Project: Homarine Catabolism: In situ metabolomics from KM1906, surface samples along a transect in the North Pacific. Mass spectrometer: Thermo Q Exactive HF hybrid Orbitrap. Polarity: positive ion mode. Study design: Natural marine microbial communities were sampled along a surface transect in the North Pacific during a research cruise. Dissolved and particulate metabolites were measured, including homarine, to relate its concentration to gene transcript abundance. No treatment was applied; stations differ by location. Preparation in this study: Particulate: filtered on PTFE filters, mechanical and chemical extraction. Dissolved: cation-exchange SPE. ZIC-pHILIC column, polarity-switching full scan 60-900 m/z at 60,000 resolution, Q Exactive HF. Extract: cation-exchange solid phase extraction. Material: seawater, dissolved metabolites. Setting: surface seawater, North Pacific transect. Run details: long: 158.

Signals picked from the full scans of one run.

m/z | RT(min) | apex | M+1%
185.944 | 2.87 | 3.8e4 | -
137.107 | 2.87 | 2.3e4 | -
360.180 | 2.87 | 2.2e4 | -
322.910 | 2.87 | 2.0e4 | -
266.081 | 2.87 | 2.0e4 | -
218.211 | 2.87 | 1.6e4 | -
112.062 | 2.88 | 8.9e4 | -
151.112 | 2.88 | 2.7e4 | -
202.107 | 2.88 | 2.2e4 | -
115.076 | 2.88 | 2.2e4 | -
113.060 | 2.88 | 2.0e4 | -
369.135 | 2.90 | 5.7e4 | -
126.063 | 2.90 | 4.4e4 | -
129.067 | 2.90 | 4.3e4 | -
128.064 | 2.90 | 4.1e4 | -
474.893 | 2.90 | 3.9e4 | -
126.057 | 2.90 | 3.2e4 | -
124.063 | 2.90 | 2.8e4 | -
205.061 | 2.90 | 2.2e4 | -
111.067 | 2.90 | 2.2e4 | -
314.147 | 2.90 | 2.1e4 | -
144.081 | 2.90 | 2.1e4 | -
158.096 | 2.90 | 2.0e4 | -
124.112 | 2.90 | 1.8e4 | -
125.060 | 2.91 | 6.6e4 | -
131.090 | 2.91 | 2.5e4 | -
156.991 | 2.91 | 2.4e4 | -
227.306 | 2.91 | 2.3e4 | -
127.067 | 2.91 | 2.3e4 | -
521.358 | 2.91 | 2.2e4 | -
185.173 | 2.91 | 2.0e4 | -
141.983 | 2.91 | 1.8e4 | -
172.133 | 2.91 | 1.8e4 | -
106.065 | 2.93 | 2.5e4 | -
123.059 | 2.93 | 2.3e4 | -
125.054 | 2.93 | 2.2e4 | -
425.266 | 2.93 | 1.8e4 | -
124.057 | 2.94 | 2.9e4 | -
117.102 | 2.94 | 2.6e4 | -
184.133 | 2.94 | 2.0e4 | -
371.327 | 2.94 | 1.8e4 | -
153.057 | 2.94 | 1.7e4 | -
147.076 | 2.96 | 2.8e4 | -
171.066 | 2.96 | 2.6e4 | -
108.045 | 2.96 | 1.8e4 | -
236.082 | 2.96 | 1.8e4 | -
116.127 | 2.97 | 4.4e4 | -
388.211 | 2.97 | 2.6e4 | -
179.045 | 2.97 | 2.0e4 | -
227.200 | 2.97 | 1.7e4 | -
215.164 | 2.97 | 1.6e4 | -
112.095 | 2.99 | 6.1e4 | -
156.044 | 2.99 | 6.0e4 | -
203.139 | 2.99 | 2.6e4 | -
552.871 | 2.99 | 2.3e4 | -
186.185 | 2.99 | 2.2e4 | -
709.514 | 2.99 | 2.0e4 | -
172.039 | 2.99 | 1.7e4 | -
213.093 | 2.99 | 1.6e4 | -
183.102 | 3.00 | 2.0e4 | -
382.130 | 3.00 | 1.8e4 | -
131.075 | 3.02 | 8.3e4 | -
227.303 | 3.02 | 2.5e4 | -
248.163 | 3.02 | 2.4e4 | -
438.379 | 3.02 | 2.2e4 | -
187.086 | 3.02 | 2.2e4 | -
164.070 | 3.02 | 1.8e4 | -
139.075 | 3.02 | 1.7e4 | -
105.034 | 3.02 | 1.7e4 | -
253.060 | 3.04 | 1.8e4 | -
145.097 | 3.04 | 1.7e4 | -
176.070 | 3.05 | 6.2e4 | -
357.098 | 3.05 | 3.1e4 | -
157.097 | 3.05 | 2.7e4 | -
156.065 | 3.05 | 2.0e4 | -
469.938 | 3.05 | 1.9e4 | -
358.234 | 3.07 | 2.1e4 | -
213.159 | 3.07 | 1.9e4 | -
194.997 | 3.07 | 1.7e4 | -
88.095 | 3.07 | 1.6e4 | -
128.071 | 3.08 | 3.0e4 | -
234.133 | 3.08 | 2.3e4 | -
292.060 | 3.08 | 2.0e4 | -
101.108 | 3.08 | 1.8e4 | -
160.133 | 3.08 | 1.8e4 | -
101.079 | 3.08 | 1.6e4 | -
208.170 | 3.08 | 1.6e4 | -
174.066 | 3.10 | 4.1e4 | -
273.253 | 3.10 | 1.9e4 | -
195.113 | 3.10 | 1.8e4 | -
242.063 | 3.10 | 1.7e4 | -
124.076 | 3.11 | 6.5e4 | -
143.107 | 3.11 | 1.7e4 | -
153.066 | 3.13 | 3.7e4 | -
136.050 | 3.13 | 2.8e4 | -
72.045 | 3.13 | 2.5e4 | -
227.200 | 3.13 | 2.1e4 | -
184.038 | 3.13 | 1.7e4 | -
251.223 | 3.13 | 1.7e4 | -
155.081 | 3.13 | 1.7e4 | -
318.027 | 3.14 | 3.3e4 | -
68.050 | 3.14 | 2.2e4 | -
139.112 | 3.14 | 2.2e4 | -
202.144 | 3.14 | 1.6e4 | -
190.061 | 3.16 | 3.5e4 | -
167.081 | 3.16 | 1.8e4 | -
169.086 | 3.16 | 1.7e4 | -
163.058 | 3.17 | 2.7e4 | -
264.065 | 3.17 | 2.3e4 | -
198.112 | 3.17 | 1.7e4 | -
208.181 | 3.17 | 1.6e4 | -
186.196 | 3.19 | 4.0e4 | -
100.040 | 3.19 | 2.6e4 | -
206.045 | 3.19 | 2.4e4 | -
139.075 | 3.19 | 1.7e4 | -
75.094 | 3.21 | 2.5e4 | -
179.064 | 3.21 | 2.5e4 | -
209.013 | 3.21 | 2.2e4 | -
198.149 | 3.21 | 2.2e4 | -
200.070 | 3.21 | 1.9e4 | -
165.139 | 3.21 | 1.6e4 | -
238.061 | 3.22 | 1.7e4 | -
399.891 | 3.24 | 2.1e4 | -
208.934 | 3.24 | 2.0e4 | -
249.185 | 3.24 | 1.7e4 | -
148.050 | 3.25 | 4.5e4 | -
152.034 | 3.25 | 3.3e4 | -
262.144 | 3.25 | 1.9e4 | -
123.027 | 3.27 | 9.1e4 | -
212.033 | 3.27 | 2.2e4 | -
126.074 | 3.27 | 1.7e4 | -
185.092 | 3.28 | 5.3e4 | -
240.077 | 3.28 | 3.0e4 | -
142.041 | 3.28 | 2.8e4 | -
187.069 | 3.28 | 2.1e4 | -
401.887 | 3.28 | 1.9e4 | -
128.143 | 3.30 | 1.6e4 | -
143.044 | 3.31 | 1.7e4 | -
203.139 | 3.31 | 1.6e4 | -
112.040 | 3.33 | 2.5e4 | -
167.081 | 3.33 | 1.7e4 | -
186.185 | 3.34 | 1.9e4 | -
153.074 | 3.34 | 1.6e4 | -
151.050 | 3.36 | 9.3e4 | -
142.041 | 3.36 | 3.0e4 | -
334.310 | 3.36 | 1.7e4 | -
191.128 | 3.36 | 1.6e4 | -
278.211 | 3.38 | 1.7e4 | -
106.065 | 3.38 | 1.7e4 | -
185.071 | 3.38 | 1.6e4 | -
202.050 | 3.39 | 2.2e4 | -
141.031 | 3.41 | 2.2e4 | -
225.134 | 3.41 | 2.0e4 | -
87.044 | 3.41 | 1.7e4 | -
186.066 | 3.42 | 1.0e5 | -
253.061 | 3.42 | 1.7e4 | -
170.154 | 3.44 | 2.2e4 | -
196.108 | 3.44 | 2.1e4 | -
343.154 | 3.44 | 2.0e4 | -
304.248 | 3.44 | 1.8e4 | -
182.117 | 3.44 | 1.7e4 | -
394.352 | 3.44 | 1.6e4 | -
113.071 | 3.45 | 2.9e4 | -
149.071 | 3.45 | 2.8e4 | -
183.149 | 3.45 | 2.7e4 | -
278.903 | 3.45 | 2.6e4 | -
108.045 | 3.45 | 2.6e4 | -
552.871 | 3.45 | 2.0e4 | -
334.310 | 3.45 | 2.0e4 | -
126.128 | 3.45 | 1.8e4 | -
132.044 | 3.45 | 1.6e4 | -
196.170 | 3.45 | 1.6e4 | -
342.107 | 3.47 | 4.6e4 | -
208.108 | 3.47 | 2.6e4 | -
140.082 | 3.47 | 2.0e4 | -
128.082 | 3.47 | 1.6e4 | -
105.034 | 3.48 | 1.9e4 | -
460.269 | 3.48 | 1.6e4 | -
130.005 | 3.50 | 3.7e4 | -
289.248 | 3.50 | 2.3e4 | -
208.169 | 3.50 | 2.3e4 | -
141.983 | 3.50 | 1.9e4 | -
144.102 | 3.50 | 1.8e4 | -
258.086 | 3.50 | 1.6e4 | -
150.112 | 3.51 | 2.9e4 | -
297.041 | 3.51 | 2.3e4 | -
213.160 | 3.51 | 2.1e4 | -
185.173 | 3.51 | 1.9e4 | -
198.149 | 3.51 | 1.7e4 | -
356.279 | 3.53 | 2.0e4 | -
140.061 | 3.53 | 2.0e4 | -
425.266 | 3.53 | 1.6e4 | -
233.185 | 3.55 | 1.6e4 | -
253.061 | 3.55 | 1.6e4 | -
174.074 | 3.58 | 2.7e4 | -
101.079 | 3.58 | 1.7e4 | -
199.054 | 3.58 | 1.7e4 | -
236.952 | 3.59 | 6.6e4 | -
145.097 | 3.59 | 2.7e4 | -
181.014 | 3.59 | 2.1e4 | -
88.096 | 3.59 | 1.6e4 | -
73.040 | 3.59 | 1.6e4 | -
112.062 | 3.61 | 9.9e4 | -
217.061 | 3.61 | 6.9e4 | -
84.057 | 3.61 | 2.7e4 | -
144.081 | 3.61 | 2.5e4 | -
106.065 | 3.61 | 2.4e4 | -
139.112 | 3.61 | 2.4e4 | -
180.029 | 3.61 | 2.1e4 | -
382.130 | 3.61 | 2.0e4 | -
242.045 | 3.61 | 2.0e4 | -
203.045 | 3.61 | 2.0e4 | -
200.070 | 3.61 | 1.8e4 | -
167.081 | 3.61 | 1.8e4 | -
158.081 | 3.62 | 2.9e4 | -
150.027 | 3.62 | 2.7e4 | -
388.211 | 3.62 | 2.5e4 | -
475.297 | 3.62 | 2.5e4 | -
209.013 | 3.62 | 2.4e4 | -
264.077 | 3.62 | 2.0e4 | -
165.139 | 3.62 | 1.9e4 | -
71.050 | 3.62 | 1.9e4 | -
249.185 | 3.62 | 1.6e4 | -
121.040 | 3.64 | 9.0e4 | -
227.294 | 3.64 | 2.4e4 | -
115.087 | 3.64 | 2.3e4 | -
156.991 | 3.64 | 2.0e4 | -
137.107 | 3.64 | 1.8e4 | -
275.175 | 3.64 | 1.6e4 | -
117.074 | 3.65 | 7.1e4 | -
162.066 | 3.65 | 6.4e4 | -
148.039 | 3.65 | 3.4e4 | -
85.051 | 3.65 | 2.0e4 | -
160.023 | 3.65 | 2.0e4 | -
133.076 | 3.65 | 2.0e4 | -
366.372 | 3.65 | 1.9e4 | -
202.144 | 3.65 | 1.8e4 | -
273.253 | 3.65 | 1.6e4 | -
98.060 | 3.67 | 8.4e4 | -
159.030 | 3.67 | 2.6e4 | -
709.515 | 3.67 | 2.1e4 | -
121.051 | 3.67 | 1.9e4 | -
150.091 | 3.67 | 1.6e4 | -
161.092 | 3.67 | 1.6e4 | -
199.049 | 3.68 | 2.0e4 | -
123.682 | 3.68 | 1.9e4 | -
208.934 | 3.68 | 1.9e4 | -
334.310 | 3.68 | 1.9e4 | -
142.004 | 3.68 | 1.8e4 | -
123.055 | 3.68 | 1.8e4 | -
124.398 | 3.68 | 1.8e4 | -
416.373 | 3.68 | 1.7e4 | -
262.144 | 3.70 | 2.4e4 | -
111.044 | 3.70 | 2.3e4 | -
139.075 | 3.70 | 2.2e4 | -
144.927 | 3.70 | 2.0e4 | -
157.086 | 3.70 | 1.8e4 | -
212.164 | 3.70 | 1.7e4 | -
97.051 | 3.70 | 1.6e4 | -
401.887 | 3.70 | 1.6e4 | -
246.133 | 3.71 | 2.0e4 | -
288.253 | 3.71 | 1.8e4 | -
218.211 | 3.71 | 1.7e4 | -
86.097 | 3.73 | 3.8e4 | -
105.045 | 3.73 | 3.8e4 | -
219.047 | 3.73 | 2.7e4 | -
101.108 | 3.73 | 2.6e4 | -
340.348 | 3.73 | 1.9e4 | -
60.058 | 3.73 | 1.8e4 | -
193.095 | 3.73 | 1.7e4 | -
184.097 | 3.73 | 1.6e4 | -
188.966 | 3.74 | 1.1e5 | -
216.095 | 3.74 | 4.3e4 | -
75.094 | 3.74 | 3.1e4 | -
180.065 | 3.74 | 2.6e4 | -
109.065 | 3.74 | 1.9e4 | -
227.296 | 3.74 | 1.9e4 | -
134.096 | 3.74 | 1.8e4 | -
181.014 | 3.74 | 1.7e4 | -
207.089 | 3.74 | 1.6e4 | -
129.056 | 3.76 | 7.6e4 | -
129.050 | 3.76 | 6.1e4 | -
257.055 | 3.76 | 2.7e4 | -
128.053 | 3.78 | 9.9e4 | -
131.056 | 3.78 | 9.8e4 | -
128.047 | 3.78 | 6.8e4 | -
119.061 | 3.78 | 6.2e4 | -
195.088 | 3.78 | 3.8e4 | -
130.059 | 3.78 | 3.4e4 | -
391.960 | 3.78 | 3.1e4 | -
241.963 | 3.78 | 2.9e4 | -
350.326 | 3.78 | 2.0e4 | -
160.133 | 3.78 | 1.7e4 | -
166.050 | 3.79 | 9.7e4 | -
294.951 | 3.79 | 6.8e4 | -
374.019 | 3.79 | 5.0e4 | -
322.910 | 3.79 | 2.4e4 | -
246.243 | 3.79 | 2.3e4 | -
190.069 | 3.79 | 2.0e4 | -
302.305 | 3.79 | 1.9e4 | -
136.039 | 3.81 | 7.5e4 | -
127.043 | 3.81 | 6.1e4 | -
159.999 | 3.81 | 4.1e4 | -
79.042 | 3.81 | 2.5e4 | -
95.019 | 3.81 | 1.8e4 | -
251.985 | 3.81 | 1.6e4 | -
239.965 | 3.82 | 2.7e4 | -
98.037 | 3.82 | 2.6e4 | -
143.107 | 3.82 | 2.2e4 | -
103.047 | 3.82 | 1.9e4 | -
172.133 | 3.82 | 1.7e4 | -
396.916 | 3.84 | 3.6e4 | -
124.112 | 3.84 | 2.9e4 | -
213.160 | 3.84 | 2.5e4 | -
183.168 | 3.84 | 2.3e4 | -
117.041 | 3.84 | 2.0e4 | -
475.893 | 3.84 | 2.0e4 | -
227.200 | 3.84 | 2.0e4 | -
469.938 | 3.84 | 2.0e4 | -
225.134 | 3.84 | 2.0e4 | -
202.032 | 3.84 | 1.8e4 | -
213.093 | 3.84 | 1.7e4 | -
161.005 | 3.85 | 7.3e4 | -
230.248 | 3.85 | 6.9e4 | -
191.045 | 3.85 | 3.9e4 | -
222.112 | 3.85 | 2.9e4 | -
137.107 | 3.85 | 2.2e4 | -
227.293 | 3.85 | 2.2e4 | -
399.891 | 3.85 | 2.1e4 | -
205.061 | 3.85 | 2.0e4 | -
136.112 | 3.85 | 2.0e4 | -
231.076 | 3.85 | 1.9e4 | -
258.279 | 3.85 | 1.9e4 | -
234.133 | 3.85 | 1.7e4 | -
382.877 | 3.87 | 2.2e4 | -
229.061 | 3.87 | 1.9e4 | -
366.373 | 3.87 | 1.6e4 | -
160.097 | 3.88 | 2.7e4 | -
153.066 | 3.88 | 1.8e4 | -
117.102 | 3.88 | 1.8e4 | -
162.055 | 3.90 | 1.1e5 | 18
166.080 | 3.90 | 3.0e4 | -
158.081 | 3.90 | 2.0e4 | -
278.211 | 3.90 | 1.8e4 | -
182.118 | 3.91 | 3.3e4 | -
147.080 | 3.91 | 2.2e4 | -
126.091 | 3.91 | 2.1e4 | -
185.154 | 3.91 | 1.6e4 | -
166.069 | 3.93 | 1.8e4 | -
339.088 | 3.93 | 1.7e4 | -
118.123 | 3.94 | 9.8e4 | -
179.064 | 3.94 | 2.4e4 | -
382.130 | 3.94 | 2.0e4 | -
84.045 | 3.94 | 1.8e4 | -
230.045 | 3.96 | 2.7e4 | -
60.058 | 3.96 | 2.0e4 | -
72.045 | 3.96 | 2.0e4 | -
121.101 | 3.96 | 1.9e4 | -
208.181 | 3.96 | 1.7e4 | -
202.216 | 3.96 | 1.7e4 | -
128.143 | 3.98 | 1.8e4 | -
214.984 | 3.98 | 1.6e4 | -
214.061 | 3.99 | 5.3e4 | -
167.045 | 3.99 | 2.2e4 | -
148.050 | 3.99 | 2.2e4 | -
181.014 | 3.99 | 2.0e4 | -
168.123 | 3.99 | 2.0e4 | -
425.267 | 3.99 | 1.9e4 | -
140.062 | 3.99 | 1.7e4 | -
200.968 | 3.99 | 1.7e4 | -
84.081 | 3.99 | 1.6e4 | -
338.056 | 4.01 | 3.1e4 | -
218.072 | 4.01 | 3.0e4 | -
115.076 | 4.01 | 2.2e4 | -
227.288 | 4.01 | 2.1e4 | -
383.114 | 4.01 | 1.9e4 | -
180.102 | 4.02 | 2.2e4 | -
157.061 | 4.02 | 2.0e4 | -
139.112 | 4.02 | 2.0e4 | -
140.045 | 4.02 | 1.8e4 | -
243.207 | 4.04 | 2.0e4 | -
71.050 | 4.04 | 1.9e4 | -
202.107 | 4.04 | 1.9e4 | -
330.264 | 4.04 | 1.6e4 | -
146.081 | 4.05 | 3.6e4 | -
194.997 | 4.05 | 2.0e4 | -
101.108 | 4.05 | 1.8e4 | -
144.138 | 4.07 | 3.8e4 | -
94.029 | 4.07 | 2.6e4 | -
151.112 | 4.07 | 2.2e4 | -
382.877 | 4.07 | 2.0e4 | -
152.034 | 4.07 | 1.6e4 | -
447.347 | 4.07 | 1.6e4 | -
111.067 | 4.08 | 2.7e4 | -
144.081 | 4.08 | 2.6e4 | -
150.128 | 4.08 | 2.1e4 | -
482.405 | 4.08 | 2.1e4 | -
153.077 | 4.08 | 1.8e4 | -
180.982 | 4.08 | 1.6e4 | -
96.056 | 4.10 | 4.9e4 | -
